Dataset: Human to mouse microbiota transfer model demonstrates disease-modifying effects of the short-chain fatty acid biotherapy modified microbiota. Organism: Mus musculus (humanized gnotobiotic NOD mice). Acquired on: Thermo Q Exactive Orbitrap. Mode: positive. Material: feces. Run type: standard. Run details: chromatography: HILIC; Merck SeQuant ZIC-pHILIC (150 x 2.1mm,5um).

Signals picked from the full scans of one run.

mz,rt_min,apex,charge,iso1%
203.053,16.93,2.0e5,-,-
373.548,16.93,1.5e5,-,-
212.068,16.95,1.4e5,-,-
132.965,16.95,9.6e4,-,-
136.062,16.96,9.0e4,-,-
160.098,16.99,4.2e5,-,-
212.130,16.99,2.4e5,-,-
340.328,16.99,2.2e5,-,-
340.179,16.99,1.4e5,-,-
173.129,16.99,9.8e4,-,-
120.066,16.99,9.8e4,-,-
244.191,16.99,9.0e4,-,-
298.090,17.01,3.5e5,-,-
213.970,17.01,2.5e5,-,-
258.098,17.01,2.1e5,-,-
248.979,17.01,9.2e4,-,-
191.988,17.03,3.3e5,-,-
148.076,17.03,2.4e5,-,-
314.064,17.03,1.2e5,-,-
112.931,17.03,9.4e4,-,-
142.123,17.03,8.8e4,-,-
144.066,17.04,1.8e5,-,-
247.946,17.04,1.4e5,-,-
340.204,17.04,1.3e5,-,-
350.839,17.04,1.0e5,-,-
160.024,17.06,1.2e5,-,-
235.952,17.06,9.0e4,-,-
150.027,17.09,1.4e5,-,-
147.169,17.09,1.2e5,-,-
313.176,17.09,1.2e5,-,-
317.172,17.09,8.9e4,-,-
160.053,17.11,4.8e5,-,-
212.062,17.11,2.5e5,-,-
340.191,17.11,2.4e5,-,-
160.094,17.11,2.3e5,-,-
442.148,17.11,2.0e5,-,-
342.860,17.11,9.8e4,-,-
160.181,17.11,8.7e4,-,-
160.058,17.12,3.1e5,-,-
340.303,17.12,2.5e5,-,-
